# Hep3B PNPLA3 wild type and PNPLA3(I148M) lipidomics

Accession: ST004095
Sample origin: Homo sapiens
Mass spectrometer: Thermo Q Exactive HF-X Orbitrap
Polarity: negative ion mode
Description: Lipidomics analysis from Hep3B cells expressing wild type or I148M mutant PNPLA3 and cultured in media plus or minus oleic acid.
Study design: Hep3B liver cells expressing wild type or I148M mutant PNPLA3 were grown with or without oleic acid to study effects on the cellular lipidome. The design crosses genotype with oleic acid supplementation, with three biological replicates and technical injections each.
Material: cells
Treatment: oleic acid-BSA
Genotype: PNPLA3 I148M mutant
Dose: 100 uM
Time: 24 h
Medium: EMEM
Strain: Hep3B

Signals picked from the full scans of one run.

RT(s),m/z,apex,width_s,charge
1338,536.8839,2.0e5,21,-
1338,249.0332,1.5e5,18,-
1338,538.9594,1.3e5,44,-
1338,280.8984,5.6e4,14,-
1338,277.1445,4.7e4,18,-
1339,265.9506,4.7e4,16,-
1339,542.4858,3.9e4,5,-
1340,214.3703,6.2e4,29,-
1340,482.1653,4.7e4,35,-
1340,528.9305,4.3e4,22,-
1341,376.9035,5.0e4,19,-
1341,572.9244,6.5e4,64,-
1342,248.8910,1.1e5,12,-
1342,248.9315,4.8e4,26,-
1343,578.8688,8.8e4,21,-
1345,249.0297,1.3e5,13,-
1345,512.8784,3.8e4,12,-
1349,810.9095,3.9e4,54,-
1365,248.8909,8.0e4,5,-
1366,249.0318,1.0e5,25,-
1366,792.8596,6.3e4,18,-
1366,295.9512,4.6e4,9,-
1366,782.8317,4.1e4,32,-
1366,624.8687,4.3e4,13,-
1368,714.8441,4.4e4,69,-
1369,717.6115,3.9e4,40,-
1380,841.6268,3.9e4,24,-
1383,795.6344,4.1e4,29,-
1384,860.5904,1.5e5,32,-
1384,640.5952,7.7e4,87,-
1384,214.3674,5.7e4,26,-
1385,1044.8569,4.0e4,25,-
1387,629.4431,4.6e4,51,-
1389,713.5373,4.7e4,16,-
1389,249.0293,4.1e4,15,-
1389,845.5973,4.0e4,19,-
1390,685.5058,5.0e4,21,-
1391,843.5928,1.5e5,23,-
1391,214.3708,5.1e4,6,-
1392,811.5822,8.3e4,23,-
1392,839.6185,6.8e4,32,1
1394,794.6325,1.5e5,33,-
1394,778.6373,5.4e4,24,-
1394,812.5854,4.8e4,20,-
1394,1079.8576,3.8e4,20,-
1395,1095.8533,9.6e4,23,-
1395,1007.8969,6.0e4,42,-
1395,781.6078,4.8e4,24,1
1396,244.9005,1.4e5,183,-
1396,799.6093,1.0e5,32,-
1396,612.5648,9.3e4,156,1
1397,732.6248,7.3e4,40,-
1398,397.3685,1.8e5,163,-
1398,471.4041,5.9e4,105,-
1398,380.9602,3.8e4,11,-
1399,637.5905,5.2e4,28,-
1399,329.2332,4.7e4,63,-
1399,650.6536,4.2e4,19,-
1399,569.4956,4.1e4,11,-
1400,439.4155,3.1e5,140,1
1400,523.5095,2.3e5,96,1
1400,537.5251,2.1e5,27,1
1400,483.4418,1.1e5,37,-
1400,1011.8709,1.0e5,120,-
1400,204.9701,9.7e4,9,-
1400,248.8880,9.2e4,12,-
1400,486.9965,6.4e4,9,-
1400,663.6661,6.4e4,8,1
1400,513.4335,6.2e4,77,-
1400,511.4732,6.0e4,52,-
1400,740.8475,4.8e4,37,-
1401,467.4468,3.3e5,137,1
1401,453.4313,3.2e5,153,1
1401,495.4783,2.8e5,89,1
1401,509.4937,2.8e5,124,1
1401,425.4001,2.3e5,182,1
1401,713.6203,1.9e5,148,1
1401,411.3843,1.5e5,69,1
1401,609.5584,1.4e5,154,-
1401,579.5721,1.2e5,12,1
1401,607.6038,9.6e4,11,-
1401,455.4105,9.0e4,149,-
1401,674.9345,7.8e4,99,-
1401,383.3532,6.6e4,16,1
1401,677.6816,6.5e4,8,-
1401,646.8564,6.4e4,13,-
1401,333.9378,6.1e4,10,-
1401,369.3374,5.7e4,12,-
1401,691.6974,5.4e4,9,-
1401,398.3721,5.2e4,152,-
1401,775.7912,5.1e4,7,-
1401,539.5046,5.0e4,16,-
1401,242.9945,4.5e4,14,-
1401,465.4310,4.2e4,16,-
1401,624.8683,4.2e4,13,-
1401,557.5028,4.2e4,21,-
1401,808.8334,4.0e4,9,-
1402,551.5409,1.7e5,31,1
1402,241.9960,1.6e5,6,2
1402,565.5566,1.4e5,29,1
1402,593.5880,1.2e5,16,1
1402,621.6195,9.9e4,8,1
1402,498.1534,7.8e4,8,-
1402,567.5364,4.8e4,12,-
1402,469.4260,4.3e4,19,-
1402,248.9406,4.1e4,10,-
1402,810.9101,4.1e4,19,-
1403,727.6002,1.1e5,155,-
1403,757.6464,8.8e4,138,-
1403,214.3685,8.1e4,52,-
1403,1012.8744,8.0e4,120,1
1403,685.5884,7.4e4,29,-
1403,742.9220,4.9e4,15,-
1404,701.5841,3.3e5,153,1
1404,581.5278,1.4e5,131,-
1404,500.4387,1.3e5,164,-
1404,761.6045,6.0e4,96,-
1404,789.8068,4.7e4,41,-
1404,484.4457,4.6e4,12,-
1404,699.5996,4.1e4,8,-
1404,566.9014,4.0e4,14,-
1404,249.0343,6.7e4,44,-
1404,608.6070,4.4e4,29,-
1407,485.4197,1.1e5,186,-
1414,462.3225,6.8e4,16,-
1414,816.6072,4.7e4,91,-
1415,723.6859,5.0e4,86,-
1415,265.1479,4.8e4,86,-
1417,571.4762,4.4e4,57,-
1419,738.5828,7.3e4,125,-
1421,285.2071,3.9e4,21,-
1421,1018.8400,3.8e4,38,-
1424,248.9481,3.9e4,13,-
1425,717.6111,4.6e4,39,-
1425,857.5714,3.8e4,18,-
1425,584.5339,1.2e5,158,-
1427,1027.8661,3.3e5,186,1
1427,726.6450,2.9e5,194,-
1427,762.6009,2.6e5,99,-
1427,696.6579,4.2e4,150,-
1429,793.6291,3.1e5,98,-
1430,735.5818,3.1e5,163,-
1432,248.8862,4.4e4,21,-
1433,1141.8430,4.3e4,32,-
1434,541.4636,5.3e4,8,-
1434,841.6270,4.1e4,32,-
1437,1013.8769,4.4e4,52,-
1437,687.4851,3.9e4,32,-
1439,695.6552,7.4e4,130,-
1439,860.8476,3.9e4,30,-
1439,513.4518,1.0e5,166,1
1439,541.4845,9.0e4,157,1
1439,681.6156,5.9e4,35,-
1440,747.6165,3.5e5,185,-
1440,743.5953,1.9e5,153,1
1440,569.5149,8.3e4,131,1
1440,457.3884,8.2e4,65,-
1440,758.6502,5.1e4,40,-
1440,248.9481,5.0e4,14,-
1440,214.3651,5.0e4,13,-
1440,751.7169,3.9e4,95,-
1440,299.2591,3.8e4,231,-
1441,1029.8724,1.0e5,154,-
1441,582.5306,5.5e4,13,-
1442,499.4355,3.3e5,186,-
1442,709.6464,3.0e5,182,-
1442,583.5308,2.4e5,186,-
1442,611.5625,1.7e5,166,-
1442,667.6251,8.9e4,101,-
1442,249.0323,6.6e4,5,-
1443,728.6031,6.6e4,90,-
1444,731.6223,2.6e5,154,-
1444,727.6484,8.8e4,155,-
1444,248.8901,5.0e4,17,-
1444,471.3871,3.9e4,68,-
1445,555.4989,3.6e5,187,-
1446,710.6498,1.4e5,156,-
1447,723.6264,4.4e4,97,1
1449,621.4751,3.8e4,122,-
1450,597.5465,5.4e4,34,-
1451,815.6042,1.7e5,97,-
1452,748.6189,8.7e4,155,-
1452,795.5877,5.9e4,62,-
1454,737.5804,1.3e5,99,-
1454,777.6340,1.3e5,98,-
1455,799.6095,1.3e5,97,1
1456,781.6075,5.8e4,22,-
1456,741.5695,4.0e4,95,-
1458,1079.8581,5.1e4,76,-
1458,249.0343,4.8e4,5,-
1459,569.4946,4.4e4,15,-
1459,639.5942,1.3e5,135,-
1459,214.3657,5.9e4,15,-
1460,556.5019,1.6e5,166,-
1460,248.8859,4.7e4,58,-
1460,650.8677,3.9e4,13,-
1461,610.5615,5.9e4,127,-
1461,248.9450,5.7e4,33,-
1461,649.5115,5.7e4,53,-
1461,677.5434,5.6e4,60,-
1461,525.4706,4.6e4,226,-
1461,659.4538,4.5e4,54,-
1461,553.5021,4.2e4,91,-
1463,249.0306,5.0e4,31,-
1463,668.6265,4.9e4,51,-
1465,812.5852,5.4e4,95,-
1465,625.5778,4.3e4,93,-
1466,720.5899,7.3e4,96,-
1467,204.0410,4.4e4,43,-
1468,715.6129,9.6e4,98,-
1468,599.5075,3.9e4,115,-
1470,795.6347,4.6e4,44,-
1472,770.5740,8.2e4,58,-
1472,721.5859,6.2e4,58,-
1472,1008.9008,4.0e4,68,-
1473,1097.8596,5.2e4,46,-
1473,716.6163,4.9e4,31,-
1473,841.6278,4.6e4,58,-
1473,249.0350,3.8e4,10,-
1476,713.5373,4.9e4,93,-
1477,769.5701,1.5e5,97,-
1477,861.5924,9.0e4,60,-
1480,844.5955,1.3e5,96,-
1480,825.6321,5.0e4,39,-
1481,214.3664,6.5e4,18,-
1482,530.3098,3.9e4,81,-
1484,657.4747,7.6e4,97,-
1484,794.6324,1.6e5,98,-
1484,213.9105,4.9e4,39,-
1484,553.5022,4.2e4,24,-
1486,773.6417,5.5e4,127,-
1487,711.6540,4.3e4,31,-
1488,778.6374,6.7e4,62,-
1488,764.6077,4.0e4,96,-
1489,859.5875,3.4e5,98,1
1490,719.5867,1.6e5,99,-
1490,811.5817,9.3e4,97,-
1491,685.5056,5.4e4,89,-
1491,249.0345,4.9e4,18,-
1492,1080.8617,3.8e4,38,-
1493,248.9450,5.3e4,11,-
1494,615.5030,4.0e4,43,-
1494,839.6186,9.5e4,96,1
1494,214.3663,7.2e4,6,-
1494,742.6320,6.2e4,37,-
1495,743.6328,4.9e4,88,-
1496,1017.8370,5.4e4,48,-
1496,658.4776,4.6e4,59,-
1497,497.4394,4.1e4,98,-
1497,815.5626,4.1e4,95,-
1497,1044.8567,3.9e4,91,-
1498,736.5852,1.5e5,183,-
1498,763.6043,1.4e5,99,-
1498,1095.8530,1.3e5,96,1
1498,486.4228,4.1e4,163,-
1499,299.9190,2.6e5,32,1
1500,843.5927,2.2e5,60,-
1500,845.5979,5.8e4,26,-
1500,1141.8422,4.4e4,27,-
1501,235.9307,7.5e4,5,-
1502,656.8852,2.9e5,6,-
1502,236.9299,2.9e5,8,-
1502,204.9399,2.3e5,6,-
1502,233.9302,2.2e5,9,-
1502,234.9291,2.0e5,6,-
1502,724.8731,1.8e5,4,-
1502,230.9313,1.7e5,8,-
1502,202.9391,1.4e5,6,-
1502,288.1398,1.4e5,9,1
1502,792.8606,1.1e5,6,-
1502,206.9420,9.7e4,6,-
1502,435.8939,8.4e4,9,-
1502,203.9405,8.3e4,8,-
1502,860.8474,5.6e4,5,-
1502,439.8887,5.6e4,5,-
1502,203.9283,5.1e4,9,-
1502,770.8669,4.4e4,5,-
1502,608.8917,4.2e4,5,-
1502,229.0898,4.2e4,8,-
1502,246.0926,4.1e4,8,-
1503,400.9091,3.5e5,4,-
1503,264.9344,3.5e5,6,-
1503,446.9053,2.8e5,6,-
1503,536.8841,2.7e5,5,-
1503,468.8965,2.7e5,5,-
1503,430.9280,2.7e5,5,1
1503,514.8925,2.5e5,6,-
1503,604.8717,2.2e5,5,-
1503,498.9158,1.8e5,5,-
1503,582.8798,1.7e5,6,1
1503,672.8595,1.6e5,5,-
1503,367.9065,1.6e5,8,1
1503,566.9032,1.4e5,5,1
1503,650.8672,1.3e5,6,1
1503,740.8464,1.2e5,5,-
1503,634.8909,1.0e5,5,-
1503,808.8341,6.5e4,7,-
1503,598.8549,6.3e4,5,-
1503,702.8787,5.7e4,6,-
1503,371.9011,5.7e4,8,-
1503,718.8550,5.6e4,7,-
1503,786.8425,5.2e4,6,-
1503,472.9162,5.0e4,5,-
1503,552.8581,4.8e4,4,-
1503,484.8708,4.4e4,4,-
1503,688.8339,4.1e4,5,-
1503,734.8299,4.1e4,4,-
1504,202.9284,3.8e5,9,-
1504,362.8755,1.2e5,7,1
1504,424.9112,8.6e4,6,-
1504,260.9162,8.3e4,7,-
1504,336.9416,8.0e4,5,-
1504,326.9048,7.8e4,5,-
1504,328.9036,7.4e4,6,-
1504,394.8920,7.3e4,6,-
1504,462.8795,6.8e4,5,-
1504,560.8857,6.6e4,5,-
1504,530.8668,6.5e4,5,-
1504,404.9295,6.2e4,5,-
1504,274.0878,6.1e4,10,1
1504,268.9542,5.9e4,5,-
1504,216.9806,5.5e4,9,-
1504,348.8958,5.4e4,4,-
1504,258.9172,5.1e4,5,-
1504,408.9338,5.0e4,5,1
1504,396.8909,4.8e4,6,-
1504,257.9190,4.5e4,6,-
1504,506.9816,4.5e4,9,-
1504,696.8601,4.4e4,5,-
1504,628.8732,3.8e4,6,-
1504,476.9212,3.8e4,6,-
1504,288.9365,2.7e5,11,1
1504,272.9591,1.5e5,5,1
1504,356.9239,9.5e4,6,1
1504,492.8984,6.6e4,6,1
1504,340.9461,6.0e4,4,-
1505,303.9134,7.6e4,7,-
1505,317.9654,6.4e4,11,-
1505,245.9834,4.4e4,20,-
1505,260.0357,4.0e4,10,-
1506,216.8793,2.5e5,13,-
1506,221.8784,1.8e5,12,-
1508,508.8758,4.7e4,14,-
1509,220.8771,2.9e5,12,-
1509,219.8783,2.8e5,12,-
1509,224.8799,1.9e5,12,-
1509,218.8776,1.5e5,13,-
1509,742.5400,1.4e5,4,1
1509,778.5603,1.0e5,4,1
1509,210.8970,9.2e4,8,-
1509,440.8889,6.4e4,31,-
1509,788.5453,6.3e4,16,-
1509,212.8949,6.1e4,29,-
1509,699.4977,4.8e4,8,1
1509,673.4815,4.8e4,16,1
1509,820.5688,4.7e4,8,-
1509,716.5239,3.8e4,4,-
1510,225.8971,2.3e5,4,-
1510,203.0597,2.2e5,16,1
1510,227.8942,6.8e4,6,-
1510,239.9492,6.8e4,7,-
1510,285.9086,5.8e4,7,-
1510,361.8900,5.3e4,7,-
1510,256.8740,4.9e4,9,-
1510,258.8715,4.4e4,9,-
1510,275.8796,3.8e4,7,-
1511,372.9015,1.2e5,20,1
1511,434.8719,8.4e4,17,-
1511,217.1121,7.6e4,17,-
1511,570.8469,5.3e4,21,-
1512,232.7637,1.6e5,23,-
1512,230.7661,1.0e5,28,-
1512,236.7587,5.1e4,7,-
1513,207.9308,2.6e5,4,-
1513,232.9309,2.4e5,4,1
1513,241.9961,2.0e5,80,2
1513,322.8867,1.6e5,9,-
1513,390.8711,1.3e5,7,-
1513,214.8790,1.2e5,8,-
1513,234.7612,1.1e5,26,-
1513,311.1688,1.0e5,4,-
1513,229.9370,1.0e5,7,-
1513,303.9133,1.0e5,4,-
1513,247.9827,8.9e4,7,-
1513,365.8840,7.9e4,7,-
1513,290.8973,7.6e4,6,-
1513,776.5450,7.5e4,8,1
1513,288.9003,7.5e4,4,-
1513,229.9157,7.1e4,4,-
1513,235.0848,6.3e4,14,-
1513,526.8475,6.2e4,7,-
1513,319.8893,6.0e4,7,-
1513,214.3710,6.0e4,5,-
1513,325.1842,5.6e4,6,-
1513,324.8821,5.5e4,9,-
1513,237.0802,4.8e4,4,-
1513,209.9268,4.6e4,9,-
1513,239.9028,4.0e4,7,-
1514,256.9551,6.1e4,28,-
1514,230.9556,5.2e4,23,-
1515,502.8595,5.2e4,22,-
1520,242.9943,6.6e4,83,-
1724,804.5756,4.1e4,6,1
1725,232.9309,1.2e5,4,-
1725,299.9191,9.0e4,5,-
1725,390.8701,8.0e4,4,-
1725,229.9370,6.7e4,4,-
